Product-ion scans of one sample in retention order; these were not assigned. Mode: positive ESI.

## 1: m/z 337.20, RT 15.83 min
(319.127,100) (235.105,44) (301.015,21) (305.080,16) (291.164,10) (207.126,9) (277.225,7) (320.111,7) (151.017,7) (292.244,6) (273.144,5) (309.079,4) (189.174,4) (262.999,4) (217.071,3) (301.977,3) (279.210,3) (287.178,3) (275.110,3) (293.135,3) (249.049,3) (281.172,3)

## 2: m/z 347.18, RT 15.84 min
(329.057,100) (311.112,18) (301.131,13) (283.163,11) (287.079,7) (319.109,6) (330.088,5) (285.261,5) (303.172,4) (302.168,4) (273.192,3) (317.142,3) (265.256,3) (305.199,3) (271.304,3) (289.237,3) (243.095,3) (291.123,2) (269.260,2) (249.171,2)

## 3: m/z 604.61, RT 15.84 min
(586.144,100) (587.111,70) (569.153,18) (559.208,18) (568.250,14) (560.202,12) (541.204,10) (543.155,9) (542.310,8) (561.177,8) (550.395,6) (558.219,6) (477.224,6) (594.899,5) (561.982,5) (540.338,4) (549.532,4) (501.969,4) (289.947,4) (556.192,4) (545.705,3) (523.247,3)

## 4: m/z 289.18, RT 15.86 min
(271.042,100) (243.053,18) (244.152,14) (229.095,13) (261.162,12) (245.029,9) (231.217,8) (253.124,8) (225.122,8) (233.257,7) (247.204,7) (215.066,6) (187.006,5) (256.990,4) (272.083,4) (189.080,4) (246.263,3) (205.023,3) (160.965,3) (201.167,3) (171.016,3) (197.145,3)

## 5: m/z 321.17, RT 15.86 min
(303.055,100) (285.024,19) (275.080,15) (293.176,7) (257.217,7) (261.257,6) (276.080,3) (291.028,3) (243.071,3) (279.021,3) (201.125,3) (289.190,3) (232.966,3) (263.095,2)

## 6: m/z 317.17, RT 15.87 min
(299.123,100) (271.054,20) (281.091,16) (257.105,8) (273.204,8) (289.162,6) (243.102,5) (203.082,4) (253.197,4) (275.159,4) (300.105,4) (255.195,4) (259.198,3) (213.201,3) (225.274,3) (287.303,3) (241.179,2) (215.146,2) (263.088,2) (219.101,2) (285.272,2)

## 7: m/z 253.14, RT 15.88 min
(235.053,100) (207.056,15) (217.072,14) (236.132,7) (193.183,6) (211.036,6) (225.131,5) (197.176,4) (220.982,4) (191.244,4) (209.115,3) (234.135,3) (232.125,3) (181.122,3) (183.158,3) (165.044,3) (151.034,3) (179.027,2)

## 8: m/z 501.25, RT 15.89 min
(483.088,100) (465.224,19) (373.251,12) (455.173,12) (437.314,9) (441.141,8) (457.395,8) (447.186,5) (439.334,4) (419.275,4) (456.040,3) (415.035,2) (375.039,2) (407.176,2) (369.268,2) (413.321,2) (483.950,2) (321.036,2) (431.143,2)

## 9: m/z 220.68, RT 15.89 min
(203.060,100) (201.978,51) (178.978,25) (192.071,21) (174.912,18) (178.014,17) (204.042,15) (161.003,14) (206.167,10) (165.029,10) (193.109,9) (137.080,9) (177.050,9) (176.046,8) (174.121,7) (199.909,6) (162.163,6) (185.115,5) (133.097,5) (159.165,5) (160.007,5) (151.163,4)

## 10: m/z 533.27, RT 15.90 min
(515.162,100) (497.060,27) (487.094,14) (516.196,12) (514.354,11) (523.909,8) (469.089,6) (479.086,6) (489.233,6) (498.000,6) (488.229,5) (459.113,5) (490.530,5) (461.125,4) (470.272,4) (471.131,4) (405.181,3) (407.096,3) (456.764,3) (474.383,3) (450.909,3) (433.443,3)

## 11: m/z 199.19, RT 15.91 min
(181.044,100) (170.994,30) (156.996,24) (158.039,20) (148.995,18) (83.051,15) (163.050,13) (121.061,12) (153.122,10) (81.884,8) (143.028,8) (139.090,8) (83.997,8) (80.927,7) (184.066,7) (110.950,7) (140.950,7) (98.048,7) (107.049,6) (107.931,6) (99.851,6) (115.022,6)

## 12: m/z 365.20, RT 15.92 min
(347.094,100) (319.041,18) (329.130,16) (301.149,8) (346.308,7) (320.075,7) (348.061,7) (303.192,5) (321.110,5) (305.115,5) (287.245,4) (337.091,4) (311.223,3) (283.056,3) (317.263,3) (293.195,3) (277.013,2) (269.142,2) (219.008,2) (291.077,2) (279.293,2)

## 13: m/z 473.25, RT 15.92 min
(455.188,100) (437.120,27) (454.405,24) (427.141,18) (456.175,12) (344.974,8) (409.251,8) (413.169,6) (428.238,4) (391.029,4) (411.284,4) (429.236,4) (426.245,4) (419.309,4) (436.439,3) (295.067,3) (381.302,2) (369.309,2) (317.238,2) (445.146,2) (440.726,2) (327.307,2)

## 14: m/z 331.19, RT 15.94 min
(313.108,100) (285.145,18) (295.242,12) (303.112,9) (271.207,6) (257.067,5) (267.073,5) (287.117,5) (231.156,3) (255.236,3) (299.052,3) (313.934,3) (249.183,3) (245.198,2) (229.189,2) (273.196,2) (289.260,2) (277.034,2)

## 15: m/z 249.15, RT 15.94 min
(231.022,100) (203.023,28) (221.124,9) (189.106,8) (207.076,7) (184.994,7) (193.065,6) (187.131,5) (213.090,5) (231.967,4) (161.081,4) (175.147,4) (171.088,4) (191.171,3) (149.125,3) (205.120,3) (183.155,2) (217.071,2) (135.123,2) (121.032,2) (137.032,2) (195.065,2)

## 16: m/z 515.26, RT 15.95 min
(497.098,100) (478.952,20) (471.198,14) (387.160,12) (498.166,9) (453.231,8) (469.174,8) (480.154,6) (419.210,5) (369.183,5) (433.423,4) (388.147,4) (451.060,4) (487.387,3) (485.231,3) (439.104,3) (461.156,3) (455.058,3) (343.165,3) (308.213,3) (459.186,3) (496.252,3)

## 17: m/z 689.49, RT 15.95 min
(671.108,100) (653.076,34) (672.170,30) (645.171,23) (654.115,22) (635.088,10) (636.021,9) (597.047,9) (628.302,6) (561.508,6) (647.437,5) (659.271,5) (646.314,5) (643.275,5) (345.301,5) (626.254,4) (664.368,4) (629.482,4) (658.399,4) (401.964,4) (595.588,4) (583.460,4)

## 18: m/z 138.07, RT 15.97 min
(119.877,100) (109.933,59) (120.874,31) (94.052,8) (81.945,7) (123.130,4) (111.041,2)

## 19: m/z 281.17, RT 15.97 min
(263.091,100) (245.124,13) (235.086,12) (253.090,11) (239.076,6) (221.052,5) (264.068,3) (251.289,3) (225.087,3) (167.135,3) (237.070,3) (217.182,3) (249.139,3) (203.103,3) (231.103,2) (173.023,2)

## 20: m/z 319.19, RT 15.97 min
(301.145,100) (273.104,16) (283.174,14) (291.115,7) (255.096,7) (259.246,5) (261.118,5) (238.974,5) (275.189,5) (256.995,4) (204.990,4) (241.080,3) (223.093,3) (231.247,2) (287.060,2) (277.150,2) (263.041,2) (302.194,2) (289.000,2)

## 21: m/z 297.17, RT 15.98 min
(279.063,100) (261.037,19) (251.100,17) (280.014,11) (233.245,8) (269.164,7) (237.141,7) (209.208,5) (255.097,5) (251.991,4) (235.036,4) (241.041,3) (253.021,3) (243.087,3) (213.114,3) (219.104,3) (265.211,3) (197.107,3) (194.979,3) (239.190,2) (222.955,2) (199.092,2)

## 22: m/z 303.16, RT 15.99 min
(285.074,100) (257.033,16) (267.070,13) (247.109,10) (243.095,8) (239.069,6) (286.193,4) (245.086,4) (261.253,4) (259.188,3) (275.142,3) (288.011,3) (273.167,3) (227.142,3) (201.213,3) (229.153,2) (202.925,2) (224.965,2) (211.216,2) (173.182,2)

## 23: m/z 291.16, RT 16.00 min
(273.055,100) (245.070,13) (255.118,12) (231.085,10) (249.023,8) (247.044,8) (263.159,7) (213.113,5) (235.272,4) (274.112,4) (217.108,3) (221.186,3) (203.088,3) (199.192,3) (259.021,3) (272.176,3) (226.971,3) (281.892,2) (243.032,2) (229.102,2) (237.086,2) (233.246,2)

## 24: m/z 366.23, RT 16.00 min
(348.102,100) (348.966,84) (321.141,27) (331.094,19) (303.042,7) (330.276,7) (347.048,6) (319.760,5) (338.026,5) (286.353,4) (323.324,4) (287.194,4) (306.099,4) (324.001,4) (294.350,4) (337.351,4) (322.142,3) (304.277,3) (290.139,3) (279.106,3) (187.042,3) (338.892,3)

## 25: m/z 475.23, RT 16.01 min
(457.118,100) (439.131,25) (456.269,23) (429.087,19) (411.155,12) (431.191,8) (421.123,8) (458.276,7) (347.271,6) (430.102,5) (447.083,4) (397.180,4) (438.256,3) (445.103,3) (359.112,3) (375.236,3) (439.975,3) (369.234,3) (315.184,3) (428.222,3) (312.188,3) (393.061,2)

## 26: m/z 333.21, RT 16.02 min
(315.112,100) (287.082,16) (297.169,16) (273.053,7) (269.085,6) (305.053,4) (271.144,4) (233.093,4) (316.025,4) (289.269,4) (274.945,3) (259.012,3) (203.136,3) (245.254,3) (288.130,3) (215.251,2) (279.227,2) (253.092,2) (257.185,2) (277.163,2) (255.109,2) (181.139,2)

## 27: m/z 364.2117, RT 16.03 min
(346.176,100) (347.076,66) (319.162,30) (328.203,23) (345.297,22) (329.088,21) (318.108,9) (303.109,7) (311.218,7) (344.797,6) (327.177,6) (303.992,5) (336.053,5) (225.242,5) (321.283,5) (320.255,4) (301.100,3) (248.234,3) (290.095,3) (190.176,3) (246.308,3) (193.192,3)

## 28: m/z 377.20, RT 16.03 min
(359.054,100) (341.113,17) (331.116,16) (358.273,15) (360.223,9) (317.149,8) (315.111,7) (313.078,6) (299.158,5) (303.138,4) (332.240,4) (333.062,4) (289.161,4) (349.065,3) (323.216,3) (231.070,3) (347.174,2) (295.104,2) (344.759,2) (151.091,2) (319.133,2) (329.167,2)

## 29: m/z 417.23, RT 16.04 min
(399.062,100) (371.202,16) (381.183,14) (400.037,11) (357.130,11) (353.035,9) (398.435,7) (373.211,6) (289.140,6) (389.193,5) (225.145,5) (301.279,4) (372.000,4) (375.145,4) (363.262,3) (343.341,3) (345.170,3) (354.110,3) (247.218,3) (335.131,3) (359.213,3) (257.191,3)

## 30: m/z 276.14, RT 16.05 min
(258.166,100) (234.198,16) (217.069,13) (229.945,11) (248.078,10) (259.045,10) (231.148,10) (244.051,9) (240.214,8) (232.121,7) (220.073,6) (212.228,4) (233.091,3) (222.278,3) (191.088,3) (200.099,3) (205.114,2) (136.046,2) (201.898,2) (216.094,2) (135.043,2) (168.064,2)

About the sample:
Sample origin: Spheciospongia vesparium
MS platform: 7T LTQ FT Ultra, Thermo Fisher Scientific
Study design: Dissolved organic matter in reef seawater was profiled to test how sponge metabolism changes its composition. Seawater entering (inhalant) and exiting (exhalent) two Caribbean sponge species was compared with off reef seawater.
Setting: near-shore hard bottom reef
Material: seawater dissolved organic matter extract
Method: reverse phase LC, positive ESI, FT-ICR
Treatment: inhalant reef water
Data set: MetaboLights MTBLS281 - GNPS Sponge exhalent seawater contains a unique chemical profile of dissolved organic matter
